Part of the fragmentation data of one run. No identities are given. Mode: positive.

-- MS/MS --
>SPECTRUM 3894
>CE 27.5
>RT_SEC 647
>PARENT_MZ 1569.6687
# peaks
[184.074]=10000
[198.089]=211
[760.592]=205
[810.609]=274

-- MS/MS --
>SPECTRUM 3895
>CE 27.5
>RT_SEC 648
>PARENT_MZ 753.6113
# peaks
[86.097]=293
[91.950]=628
[184.074]=10000
[304.716]=230
[432.288]=200
[478.162]=205
[495.864]=223

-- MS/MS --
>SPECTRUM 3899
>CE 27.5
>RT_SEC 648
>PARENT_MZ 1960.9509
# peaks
[166.597]=1371
[181.294]=1501
[184.074]=10000
[200.292]=1498
[244.887]=1622
[387.544]=1801
[600.508]=2288
[639.815]=2261
[649.521]=2457
[1817.865]=2478

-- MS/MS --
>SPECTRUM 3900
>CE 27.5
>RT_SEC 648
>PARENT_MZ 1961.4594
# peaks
[142.451]=641
[146.023]=572
[146.983]=1057
[184.074]=10000
[219.454]=935
[406.741]=1025
[419.272]=1036
[565.066]=1194
[760.594]=1348
[1491.713]=1306

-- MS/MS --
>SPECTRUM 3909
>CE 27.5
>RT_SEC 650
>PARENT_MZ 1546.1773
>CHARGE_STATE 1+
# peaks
[125.000]=270
[184.074]=10000
[786.606]=224

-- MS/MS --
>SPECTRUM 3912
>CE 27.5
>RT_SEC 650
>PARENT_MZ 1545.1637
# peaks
[184.074]=10000
[184.098]=235
[185.077]=570
[198.089]=223
[210.312]=214
[344.636]=211
[381.258]=227
[875.628]=281
[1053.539]=266
[1204.341]=282

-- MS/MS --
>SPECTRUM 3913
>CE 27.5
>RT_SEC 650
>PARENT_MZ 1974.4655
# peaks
[146.982]=1401
[184.074]=10000
[459.494]=818
[599.506]=1278
[603.497]=718
[625.522]=746
[649.523]=1169
[650.518]=768
[782.569]=1240
[1019.297]=743

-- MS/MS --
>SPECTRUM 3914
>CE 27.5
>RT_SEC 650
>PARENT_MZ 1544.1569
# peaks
[124.999]=273
[146.982]=212
[184.074]=10000
[261.702]=226
[618.174]=303
[1218.423]=337

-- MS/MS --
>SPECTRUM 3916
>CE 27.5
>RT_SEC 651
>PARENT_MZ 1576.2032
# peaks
[184.074]=10000
[185.077]=1857
[186.078]=1100
[334.357]=682
[451.037]=698
[686.957]=657
[843.999]=665
[966.411]=720
[1090.869]=732
[1102.183]=833

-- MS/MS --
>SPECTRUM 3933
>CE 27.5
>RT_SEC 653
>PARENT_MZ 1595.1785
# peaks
[125.000]=244
[146.982]=538
[184.074]=10000
[185.078]=321
[198.090]=311
[649.519]=593
[650.529]=452
[773.516]=227
[832.583]=201

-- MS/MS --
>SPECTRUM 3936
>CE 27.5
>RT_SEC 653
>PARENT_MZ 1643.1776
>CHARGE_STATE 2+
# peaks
[341.305]=356
[489.238]=362
[627.537]=657
[628.540]=384
[649.519]=10000
[650.522]=5098
[773.511]=5737
[774.514]=3105
[832.585]=5776
[833.589]=4077

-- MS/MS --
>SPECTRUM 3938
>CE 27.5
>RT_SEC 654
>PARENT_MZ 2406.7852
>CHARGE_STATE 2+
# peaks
[649.518]=3748
[650.518]=2462
[773.510]=2817
[774.511]=2307
[786.607]=1896
[808.587]=1522
[810.603]=10000
[811.607]=4377
[832.590]=3696
[833.586]=3372

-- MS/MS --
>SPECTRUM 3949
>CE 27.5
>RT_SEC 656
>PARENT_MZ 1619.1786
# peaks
[146.982]=2327
[184.074]=10000
[625.519]=1059
[626.520]=638
[649.519]=3506
[650.522]=1895
[773.515]=1085
[774.513]=668
[832.584]=893
[833.588]=682

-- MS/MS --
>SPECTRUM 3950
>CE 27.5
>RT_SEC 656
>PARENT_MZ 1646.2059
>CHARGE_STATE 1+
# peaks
[125.000]=337
[146.982]=331
[184.074]=10000
[185.077]=221
[198.090]=223
[649.515]=421
[650.523]=454
[651.527]=448
[774.525]=243
[836.624]=203

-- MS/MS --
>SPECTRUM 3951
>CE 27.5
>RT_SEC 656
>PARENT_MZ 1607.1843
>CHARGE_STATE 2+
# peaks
[599.504]=2023
[649.518]=10000
[650.522]=4788
[773.516]=4849
[774.508]=2639
[782.571]=2622
[810.600]=2917
[811.604]=1547
[832.586]=5991
[833.590]=4009

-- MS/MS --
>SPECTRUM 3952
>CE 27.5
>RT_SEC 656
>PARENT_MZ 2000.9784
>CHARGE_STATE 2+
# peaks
[649.519]=6899
[650.521]=3677
[760.591]=2695
[773.508]=4521
[774.515]=2927
[783.572]=2651
[810.602]=10000
[811.601]=3979
[832.584]=6519
[833.587]=3923

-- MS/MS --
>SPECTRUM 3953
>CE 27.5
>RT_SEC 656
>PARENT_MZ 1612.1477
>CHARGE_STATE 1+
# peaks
[125.000]=348
[146.982]=253
[184.074]=10000
[331.292]=216
[371.190]=209
[504.702]=258
[508.073]=245
[649.523]=439
[810.597]=378
[1078.657]=260

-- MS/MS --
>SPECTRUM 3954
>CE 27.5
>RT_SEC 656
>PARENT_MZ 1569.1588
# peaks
[125.000]=265
[146.982]=394
[184.074]=10000
[185.078]=439
[599.509]=266
[600.510]=412
[625.523]=327
[782.565]=309
[783.572]=226
[810.610]=242

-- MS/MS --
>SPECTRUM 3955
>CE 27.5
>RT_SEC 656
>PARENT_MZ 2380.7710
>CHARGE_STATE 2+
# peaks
[649.519]=8794
[723.500]=3728
[760.590]=7866
[773.516]=5366
[782.565]=4592
[810.599]=10000
[832.585]=6206
[833.594]=5894
[1570.166]=3813
[3055.467]=3591

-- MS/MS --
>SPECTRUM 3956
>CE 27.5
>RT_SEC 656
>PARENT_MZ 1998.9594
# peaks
[146.982]=5625
[184.074]=7002
[599.505]=3328
[649.519]=10000
[650.522]=5557
[773.511]=3638
[774.514]=1847
[782.571]=2196
[832.586]=4954
[833.594]=2959

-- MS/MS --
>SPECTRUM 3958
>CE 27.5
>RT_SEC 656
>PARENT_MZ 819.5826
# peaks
[91.950]=10000
[91.956]=1821
[119.004]=893
[184.074]=7866
[226.778]=795
[297.088]=925
[364.336]=1055
[507.342]=911
[711.651]=998
[781.501]=1097

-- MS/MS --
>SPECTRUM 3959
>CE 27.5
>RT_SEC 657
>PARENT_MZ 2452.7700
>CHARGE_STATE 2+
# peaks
[627.539]=555
[649.519]=9307
[650.520]=2081
[773.511]=6733
[774.513]=1809
[824.620]=469
[832.585]=10000
[833.587]=2676
[1642.177]=920
[1643.173]=497

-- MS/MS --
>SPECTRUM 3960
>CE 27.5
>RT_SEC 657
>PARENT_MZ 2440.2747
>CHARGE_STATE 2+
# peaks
[625.516]=1087
[649.519]=8540
[650.523]=3369
[749.514]=1147
[773.512]=6440
[774.513]=2810
[808.586]=1810
[832.586]=10000
[833.587]=4521
[834.588]=1050

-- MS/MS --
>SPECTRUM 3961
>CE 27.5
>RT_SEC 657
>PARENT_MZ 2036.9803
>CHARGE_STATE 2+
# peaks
[649.518]=10000
[650.522]=4507
[651.529]=1212
[773.512]=6494
[774.514]=3022
[808.587]=1654
[810.598]=1624
[832.585]=9014
[833.589]=4778
[834.589]=1234

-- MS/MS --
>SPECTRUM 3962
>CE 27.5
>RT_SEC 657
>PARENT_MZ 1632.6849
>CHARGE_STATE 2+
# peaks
[649.519]=10000
[650.522]=5601
[651.527]=2605
[773.513]=5679
[774.516]=3647
[810.602]=2256
[811.607]=1840
[832.586]=6694
[833.589]=5483
[834.591]=2130

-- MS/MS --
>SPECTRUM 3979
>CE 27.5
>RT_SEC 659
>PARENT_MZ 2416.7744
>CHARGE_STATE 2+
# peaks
[625.521]=4443
[649.516]=10000
[650.523]=2620
[749.512]=3911
[773.512]=6016
[774.521]=1521
[782.572]=1490
[808.584]=6870
[832.585]=9990
[833.587]=2927

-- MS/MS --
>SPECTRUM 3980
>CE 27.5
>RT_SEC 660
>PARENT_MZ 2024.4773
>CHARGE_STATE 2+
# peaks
[625.519]=4363
[649.519]=10000
[650.520]=3813
[749.512]=3696
[773.512]=6860
[774.515]=2896
[808.584]=6064
[809.589]=2346
[832.586]=9810
[833.590]=4072

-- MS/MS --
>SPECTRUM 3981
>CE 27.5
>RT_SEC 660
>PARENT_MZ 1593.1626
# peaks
[146.982]=10000
[184.074]=6899
[599.503]=4624
[625.523]=3760
[649.518]=9058
[650.525]=4871
[723.497]=2866
[773.518]=4036
[782.570]=3352
[833.595]=2915

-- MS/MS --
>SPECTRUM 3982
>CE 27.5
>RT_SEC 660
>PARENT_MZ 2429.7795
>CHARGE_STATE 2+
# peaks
[625.519]=3284
[649.520]=9756
[650.521]=3845
[749.510]=3669
[773.511]=5806
[774.516]=2686
[808.586]=6431
[809.589]=2800
[832.586]=10000
[833.589]=5117

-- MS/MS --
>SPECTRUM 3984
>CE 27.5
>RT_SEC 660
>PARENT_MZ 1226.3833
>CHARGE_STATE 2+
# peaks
[625.517]=3882
[649.519]=10000
[650.526]=4924
[651.529]=2078
[749.514]=1832
[773.509]=4485
[774.521]=2028
[808.590]=3220
[832.586]=4614
[833.594]=2595

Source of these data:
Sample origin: Mus musculus
MS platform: Thermo Q Exactive Orbitrap
Study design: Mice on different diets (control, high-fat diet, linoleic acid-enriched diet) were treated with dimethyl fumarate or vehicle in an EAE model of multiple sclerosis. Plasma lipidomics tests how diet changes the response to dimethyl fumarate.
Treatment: vehicle
Medium: linoleic acid-enriched diet
Material: blood plasma
This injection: sample source: Plasma; diet: LA
Title: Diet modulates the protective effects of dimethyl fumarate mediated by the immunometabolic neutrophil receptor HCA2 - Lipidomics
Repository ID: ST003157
